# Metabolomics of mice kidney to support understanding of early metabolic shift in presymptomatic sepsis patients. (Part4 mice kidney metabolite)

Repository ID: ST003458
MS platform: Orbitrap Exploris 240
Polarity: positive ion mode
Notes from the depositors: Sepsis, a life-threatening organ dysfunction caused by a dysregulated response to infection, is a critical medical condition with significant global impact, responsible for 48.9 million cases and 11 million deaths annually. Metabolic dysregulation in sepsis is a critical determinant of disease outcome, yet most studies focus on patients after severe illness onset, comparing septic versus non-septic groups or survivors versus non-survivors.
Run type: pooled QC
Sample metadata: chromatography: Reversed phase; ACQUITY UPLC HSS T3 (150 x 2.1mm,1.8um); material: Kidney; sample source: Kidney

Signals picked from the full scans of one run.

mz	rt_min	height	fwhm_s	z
340.150	5.84	4.9e5	3	-
362.132	5.84	4.4e5	3	-
211.105	5.84	4.2e5	3	-
366.219	5.84	3.4e5	3	-
562.789	5.84	3.0e5	3	-
213.160	5.84	2.7e5	4	-
446.273	5.84	2.5e5	5	-
458.309	5.85	1.5e6	3	1
431.219	5.85	1.4e6	3	2
247.129	5.85	8.7e5	3	-
120.081	5.85	8.0e5	6	-
143.118	5.85	7.0e5	3	-
373.280	5.85	4.7e5	3	-
372.225	5.85	4.7e5	3	-
476.266	5.85	4.3e5	3	-
466.235	5.85	3.6e5	3	-
659.373	5.85	3.3e5	3	-
361.207	5.85	3.1e5	3	-
324.156	5.85	2.6e5	3	-
501.315	5.86	1.3e6	3	1
597.373	5.86	1.3e6	3	-
523.257	5.86	9.9e5	3	2
568.809	5.86	8.4e5	3	2
373.256	5.86	7.6e5	5	1
500.233	5.86	5.8e5	3	-
544.765	5.86	5.2e5	3	2
478.251	5.86	5.2e5	3	1
416.287	5.86	4.7e5	3	-
104.071	5.86	4.1e5	5	-
245.090	5.86	3.8e5	3	-
549.309	5.86	3.8e5	3	2
345.213	5.86	3.4e5	3	-
300.155	5.86	3.3e5	3	-
382.245	5.86	3.2e5	3	-
572.258	5.86	3.0e5	3	2
513.642	5.86	2.7e5	3	3
607.331	5.86	2.6e5	3	2
322.144	5.86	2.6e5	3	-
642.044	5.86	2.4e5	3	3
405.271	5.87	2.1e6	3	1
157.133	5.87	1.4e6	3	-
427.253	5.87	8.7e5	3	1
185.128	5.87	8.2e5	3	-
274.176	5.87	7.6e5	3	1
401.287	5.87	5.9e5	4	1
423.236	5.87	5.7e5	3	-
373.244	5.87	3.4e5	3	-
608.692	5.87	3.2e5	2	3
241.095	5.87	3.1e5	3	-
477.772	5.87	2.6e5	3	2
296.158	5.87	2.6e5	5	-
303.064	5.87	2.5e5	3	-
87.044	5.88	1.1e6	3	-
312.153	5.88	8.7e5	3	-
300.217	5.88	7.9e5	3	-
133.049	5.88	6.0e5	3	-
585.851	5.88	6.0e5	3	2
116.042	5.88	5.7e5	3	-
101.023	5.88	5.5e5	3	-
155.031	5.88	4.7e5	3	-
584.338	5.88	4.5e5	3	3
389.240	5.88	3.8e5	3	-
550.807	5.88	3.4e5	3	-
599.831	5.88	3.0e5	3	2
435.281	5.88	2.8e5	3	-
255.132	5.90	1.8e6	3	1
290.171	5.90	1.0e6	3	-
326.169	5.90	9.7e5	3	1
256.850	5.90	8.7e5	3	3
306.145	5.90	6.8e5	3	-
442.303	5.90	6.0e5	3	-
502.298	5.90	4.9e5	3	-
493.288	5.90	4.5e5	3	2
451.733	5.90	4.5e5	3	-
692.373	5.90	4.1e5	3	-
286.176	5.90	2.7e5	4	-
522.304	5.91	1.1e6	3	1
359.229	5.91	1.1e6	3	-
215.139	5.91	9.1e5	3	-
499.255	5.91	7.2e5	5	2
488.211	5.91	3.8e5	4	2
726.834	5.91	3.3e5	3	2
677.706	5.91	3.2e5	3	3
375.260	5.91	2.5e5	3	-
424.699	5.91	2.4e5	2	2
253.128	5.92	1.7e6	3	-
407.185	5.92	9.5e5	3	-
331.198	5.92	9.0e5	3	-
281.099	5.92	5.8e5	3	-
333.192	5.92	5.1e5	3	1
270.155	5.92	4.4e5	3	-
353.180	5.92	4.0e5	3	-
393.212	5.92	3.5e5	3	-
314.717	5.92	3.5e5	3	-
347.192	5.92	3.3e5	6	-
369.175	5.92	3.2e5	3	-
269.160	5.92	3.2e5	3	-
453.234	5.92	3.1e5	3	3
679.347	5.92	2.8e5	3	2
414.237	5.92	2.7e5	5	-
565.334	5.92	2.6e5	3	-
308.197	5.93	1.6e6	3	-
350.171	5.93	6.3e5	3	-
451.259	5.93	4.0e5	3	2
566.293	5.93	2.7e5	3	-
242.666	5.94	5.8e5	3	-
509.955	5.94	4.3e5	3	3
345.145	5.94	4.2e5	3	-
481.743	5.94	3.9e5	3	-
439.224	5.94	3.8e5	3	-
393.726	5.94	3.7e5	3	-
487.782	5.94	3.6e5	3	2
276.181	5.94	3.4e5	3	-
484.324	5.94	3.3e5	3	-
456.743	5.94	3.0e5	3	-
159.102	5.94	2.9e5	3	-
589.109	5.94	2.8e5	3	-
444.275	5.94	2.7e5	3	-
85.065	5.94	2.6e5	3	-
258.170	5.94	2.5e5	3	-
344.211	5.95	1.6e6	3	2
300.099	5.95	1.1e6	3	-
394.744	5.95	5.7e5	3	-
237.123	5.95	5.4e5	3	-
386.213	5.95	5.2e5	3	-
268.184	5.95	4.5e5	3	-
584.839	5.95	4.4e5	3	2
393.266	5.95	4.1e5	3	-
476.249	5.95	3.6e5	3	2
261.090	5.95	3.2e5	2	-
428.287	5.95	3.2e5	3	-
393.225	5.95	2.9e5	4	-
614.808	5.95	2.9e5	3	2
659.853	5.95	2.6e5	3	2
253.152	5.96	1.7e6	3	-
461.334	5.96	9.5e5	3	-
199.144	5.96	8.9e5	3	-
310.174	5.96	8.8e5	3	-
313.122	5.96	6.5e5	3	-
755.077	5.96	6.2e5	3	3
373.281	5.96	5.6e5	5	1
526.361	5.96	4.6e5	3	1
579.326	5.96	4.1e5	2	-
388.219	5.96	4.1e5	3	-
552.969	5.96	3.9e5	3	3
657.320	5.96	3.7e5	3	-
566.810	5.96	3.6e5	3	-
566.560	5.96	3.2e5	3	2
344.228	5.96	3.1e5	3	-
361.198	5.97	1.2e6	3	-
831.421	5.97	9.0e5	4	1
702.378	5.97	6.4e5	3	1
293.190	5.97	5.4e5	3	2
426.235	5.97	4.6e5	3	2
580.692	5.97	4.1e5	3	3
666.362	5.97	4.0e5	3	2
425.251	5.97	3.8e5	3	-
853.403	5.97	3.7e5	4	-
406.243	5.97	3.2e5	3	-
548.767	5.97	3.2e5	3	-
735.056	5.97	3.1e5	3	3
246.145	5.98	9.8e5	3	-
283.126	5.98	6.7e5	3	-
473.572	5.98	5.5e5	3	3
268.127	5.98	4.8e5	3	-
503.794	5.98	4.4e5	3	-
460.276	5.98	4.1e5	3	-
709.855	5.98	4.1e5	3	2
334.161	5.98	2.7e5	3	-
353.180	5.98	2.5e5	3	-
429.242	6.00	2.1e6	3	3
256.091	6.00	7.4e5	3	-
722.387	6.00	5.8e5	3	-
335.188	6.00	5.5e5	3	-
332.218	6.00	5.1e5	3	-
542.293	6.00	4.9e5	3	-
542.042	6.00	4.2e5	3	-
541.792	6.00	3.5e5	3	-
601.335	6.00	3.3e5	4	1
444.293	6.00	3.1e5	5	-
504.044	6.00	3.1e5	3	-
405.271	6.01	1.8e6	3	-
462.238	6.01	1.1e6	3	1
580.620	6.01	9.4e5	3	3
255.132	6.01	9.2e5	3	-
256.175	6.01	7.7e5	3	-
576.020	6.01	7.6e5	3	3
133.086	6.01	5.8e5	3	-
658.341	6.01	4.8e5	3	3
215.139	6.01	4.3e5	4	-
120.065	6.01	3.5e5	3	-
188.092	6.01	3.1e5	4	-
870.928	6.01	2.9e5	3	-
267.134	6.02	1.9e6	3	1
274.213	6.02	1.7e6	3	-
538.811	6.02	1.4e6	3	2
364.755	6.02	1.1e6	3	2
251.106	6.02	9.0e5	3	-
359.229	6.02	5.6e5	3	-
289.116	6.02	2.9e5	3	-
